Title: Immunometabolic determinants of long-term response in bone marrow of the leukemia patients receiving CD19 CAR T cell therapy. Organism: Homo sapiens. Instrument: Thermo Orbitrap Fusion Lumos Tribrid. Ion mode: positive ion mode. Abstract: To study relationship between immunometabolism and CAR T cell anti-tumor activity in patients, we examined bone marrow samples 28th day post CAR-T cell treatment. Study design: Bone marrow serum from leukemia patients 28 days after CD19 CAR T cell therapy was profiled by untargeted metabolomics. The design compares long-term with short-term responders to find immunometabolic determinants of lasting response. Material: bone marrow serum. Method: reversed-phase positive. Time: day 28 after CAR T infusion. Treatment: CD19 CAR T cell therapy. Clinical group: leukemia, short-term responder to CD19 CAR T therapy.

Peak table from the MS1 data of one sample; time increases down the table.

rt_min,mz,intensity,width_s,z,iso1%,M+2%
0.32,128.9507,2.0e6,11,-,-,-
0.32,125.9862,1.6e6,5,-,-,-
0.32,120.0236,7.5e5,5,-,-,-
0.32,181.9928,6.1e5,51,-,-,-
0.33,130.0079,1.6e6,8,-,-,-
0.36,120.0236,8.2e5,5,-,-,-
0.37,141.9587,5.3e6,5,-,-,-
0.37,126.1364,7.8e5,6,-,-,-
0.39,140.9820,2.3e6,9,-,-,-
0.39,130.0079,1.7e6,5,1,4,-
0.42,145.0495,8.1e5,19,-,-,-
0.44,126.1364,7.4e5,5,-,-,-
0.49,125.9862,1.6e6,10,-,-,-
0.49,130.0079,1.4e6,5,-,-,-
0.50,128.0192,5.9e5,6,-,-,-
0.50,151.0965,5.7e5,29,-,-,-
0.51,120.0235,7.0e5,4,-,-,-
0.52,235.1807,2.6e6,49,1,16,-
0.52,130.9664,1.3e6,5,-,-,-
0.55,128.9507,1.7e6,15,-,-,-
0.55,130.0079,1.4e6,3,-,-,-
0.55,120.0235,7.5e5,2,-,-,-
0.56,239.1491,6.8e5,47,-,-,-
0.58,355.0700,4.7e6,11,-,-,-
0.58,135.9453,7.8e5,3,-,-,-
0.59,140.9820,2.4e6,11,-,-,-
0.59,130.0079,1.4e6,3,-,-,-
0.59,130.9664,1.2e6,5,-,-,-
0.59,120.0235,7.5e5,5,-,-,-
0.59,224.8991,5.7e5,47,-,-,-
0.63,149.0233,5.8e5,9,-,-,-
0.64,135.9453,7.5e5,6,-,-,-
0.64,128.0192,6.9e5,8,-,-,-
0.65,145.0495,8.6e5,10,-,-,-
0.66,125.9862,1.6e6,10,-,-,-
0.66,130.0079,1.4e6,4,-,-,-
0.66,120.0235,7.5e5,3,-,-,-
0.68,195.1227,1.7e6,46,1,10,-
0.68,126.1364,9.0e5,4,-,-,-
0.70,130.0079,1.4e6,6,1,4,-
0.70,204.9279,6.4e5,50,-,-,-
0.71,138.9860,2.4e6,9,-,-,-
0.72,135.9453,8.1e5,2,-,-,-
0.73,373.0986,2.5e6,14,-,-,-
0.73,194.9435,6.2e5,27,-,-,-
0.74,372.1018,4.2e6,14,-,-,-
0.74,223.0638,1.3e6,40,-,-,-
0.74,356.0704,1.2e6,14,-,-,-
0.74,357.0672,7.6e5,13,-,-,-
0.76,128.9507,1.5e6,7,-,-,-
0.78,144.9611,8.7e5,28,-,-,-
0.78,126.1365,7.4e5,11,-,-,-
0.79,130.9663,1.0e6,7,-,-,-
0.79,145.0495,8.4e5,8,-,-,-
0.80,355.0700,4.2e6,14,-,-,-
0.80,143.9967,9.3e5,5,-,-,-
0.81,123.0403,9.4e5,2,-,-,-
0.81,149.0233,6.0e5,14,-,-,-
0.83,132.9981,1.3e6,2,-,-,-
0.83,100.0243,1.2e6,3,1,15,23
0.83,146.0298,7.3e5,3,1,16,17
0.84,102.9702,1.7e6,3,-,-,-
0.84,216.9507,8.7e5,6,-,-,-
0.85,111.0095,3.8e6,6,1,6,5
0.85,105.0033,2.0e6,5,-,-,-
0.85,152.0360,1.9e6,6,1,10,-
0.85,235.9522,1.3e6,6,-,-,-
0.85,167.0128,8.7e5,6,-,-,-
0.85,241.9998,7.9e5,5,1,29,33
0.85,212.9360,6.5e5,6,1,22,45
0.85,279.9244,6.2e5,6,-,-,-
0.86,143.9968,2.2e6,5,-,-,-
0.86,263.9470,1.7e6,6,-,-,-
0.86,156.0142,1.5e6,6,1,12,14
0.86,237.9482,8.4e5,6,-,-,-
0.86,223.9892,7.4e5,6,1,24,24
0.86,102.9703,1.8e6,3,-,-,-
0.86,100.0243,1.2e6,3,-,-,-
0.86,123.0403,9.9e5,5,1,16,17
0.86,218.9838,6.8e5,5,-,-,-
0.87,129.0202,3.6e6,3,-,-,-
0.87,129.0227,8.6e5,3,-,-,-
0.87,116.0705,7.9e5,2,-,-,-
0.87,153.1274,6.5e5,4,1,18,-
0.87,374.0989,5.8e5,13,-,-,-
0.87,239.9668,5.8e5,5,-,-,-
0.88,130.0862,3.4e6,8,-,-,-
0.89,318.9375,6.8e5,2,-,-,-
0.89,334.9149,6.6e5,2,-,-,-
0.90,288.9221,3.3e6,5,-,-,-
0.90,220.9348,1.6e6,4,-,-,-
0.90,312.9024,9.4e5,4,-,-,-
0.90,380.8895,8.1e5,3,-,-,-
0.90,516.8648,7.7e5,3,-,-,-
0.90,244.9150,7.2e5,3,-,-,-
0.90,810.8241,6.1e5,2,-,-,-
0.91,204.9570,2.9e6,5,-,-,-
0.91,424.8965,2.3e6,5,-,-,-
0.91,492.8839,1.6e6,5,-,-,-
0.91,356.9091,1.3e6,5,-,-,-
0.91,274.9420,8.2e5,4,-,-,-
0.91,790.8400,7.3e5,2,-,-,-
0.91,652.8405,6.9e5,2,-,-,-
0.91,590.8867,6.3e5,3,-,-,-
0.92,748.8561,5.0e6,5,1,26,19
0.92,408.9195,4.8e6,5,1,21,-
0.92,612.8816,4.6e6,5,1,25,16
0.92,476.9067,4.0e6,4,1,19,14
0.92,340.9318,3.6e6,5,1,18,-
0.92,827.8410,2.3e6,5,-,-,-
0.92,628.8585,1.8e6,5,-,-,-
0.92,665.8611,1.8e6,6,-,-,-
0.92,764.8327,1.8e6,5,-,-,-
0.92,696.8457,1.7e6,5,-,-,-
0.92,560.8711,1.6e6,4,-,-,-
0.92,900.8068,1.5e6,5,-,-,-
0.92,964.3166,9.0e5,4,-,-,-
0.92,768.3419,7.4e5,4,2,100,-
0.92,707.8422,6.4e5,3,-,-,-
0.93,680.8689,4.9e6,5,1,28,19
0.93,816.8436,4.4e6,5,1,30,20
0.93,544.8943,3.9e6,5,1,20,21
0.93,657.8727,2.8e6,4,2,40,-
0.93,793.8473,2.8e6,5,1,31,-
0.93,952.8179,2.7e6,5,1,30,23
0.93,767.8414,2.1e6,4,1,35,-
0.93,623.8789,2.0e6,4,2,37,-
0.93,832.8202,2.0e6,5,-,-,-
0.93,963.8150,1.9e6,4,-,-,-
0.93,699.8543,1.8e6,5,-,-,-
0.93,631.8671,1.7e6,4,-,-,-
0.93,1031.8011,1.6e6,5,-,-,-
0.93,869.8222,1.5e6,5,-,-,-
0.93,971.8027,1.0e6,6,1,66,-
0.93,597.8735,9.7e5,5,-,-,-
0.93,1073.7841,8.8e5,3,-,-,-
0.93,968.7944,8.4e5,4,-,-,-
0.93,723.8571,7.2e5,6,-,-,-
0.93,802.3363,6.5e5,3,2,83,-
0.93,938.3112,6.4e5,4,-,-,-
0.93,1066.2976,5.8e5,3,-,-,-
0.94,884.8306,4.2e6,5,1,27,18
0.94,725.8601,2.6e6,5,2,46,-
0.94,929.8215,2.3e6,6,1,52,-
0.94,801.8350,2.2e6,4,1,24,-
0.94,835.8287,2.2e6,4,-,-,-
0.94,1020.8055,1.8e6,6,-,-,-
0.94,937.8094,1.3e6,4,-,-,-
0.94,589.8854,1.3e6,3,-,-,-
0.94,1099.7873,1.2e6,5,-,-,-
0.94,862.3358,1.1e6,4,2,99,-
0.94,896.3291,1.1e6,4,-,-,-
0.94,1039.7898,9.0e5,4,1,92,-
0.94,273.9459,8.9e5,4,-,-,-
0.94,1167.7743,8.2e5,4,-,-,-
0.94,757.8509,7.3e5,6,-,-,-
0.94,1141.7723,6.7e5,3,-,-,-
0.94,621.8766,6.7e5,3,-,-,-
0.94,859.8304,6.2e5,3,-,-,-
0.94,1100.2898,6.0e5,2,-,-,-
0.95,691.8663,2.8e6,5,2,43,-
0.95,759.8536,2.6e6,5,2,49,-
0.95,997.8094,2.5e6,6,1,37,-
0.95,895.8280,2.4e6,5,-,-,-
0.95,861.8343,2.2e6,5,1,51,-
0.95,733.8479,1.6e6,5,-,-,-
0.95,1133.7842,1.6e6,5,-,-,-
0.95,903.8158,1.4e6,5,-,-,-
0.95,828.3426,1.4e6,3,2,63,-
0.95,802.9639,1.3e6,5,-,-,-
0.95,1005.7973,1.2e6,5,-,-,-
0.95,794.3491,1.2e6,4,2,74,-
0.95,1201.7708,1.1e6,5,-,-,-
0.95,734.9761,1.1e6,6,-,-,-
0.95,930.3229,9.1e5,4,2,133,-
0.95,998.3099,9.0e5,3,2,104,-
0.95,1175.7632,7.3e5,3,-,-,-
0.95,893.8254,6.8e5,5,-,-,-
0.95,870.3237,6.5e5,3,-,-,-
0.96,1206.7609,1.6e6,4,-,-,-
0.96,1043.1341,1.4e6,4,-,-,-
0.96,1281.7574,9.1e5,3,-,-,-
0.96,689.8643,8.0e5,5,-,-,-
0.96,1297.7431,8.0e5,3,-,-,-
0.96,1131.7780,7.9e5,5,-,-,-
0.96,927.8185,6.8e5,6,-,-,-
0.97,393.0833,2.2e6,8,1,30,-
0.97,1111.1213,1.5e6,4,-,-,-
0.97,1229.4251,1.4e6,4,-,-,-
0.97,820.9009,1.4e6,5,-,-,-
0.97,684.9264,1.2e6,4,-,-,-
0.97,1252.0869,1.2e6,4,-,-,-
0.97,1088.7925,1.1e6,6,-,-,-
0.97,1269.7570,1.1e6,3,-,-,-
0.97,952.4846,1.1e6,4,-,-,-
0.97,772.3547,9.8e5,5,-,-,-
0.97,956.8744,9.0e5,4,-,-,-
0.97,1252.7522,8.7e5,3,-,-,-
0.97,413.2664,8.0e5,6,-,-,-
0.97,395.0389,7.1e5,4,-,-,-
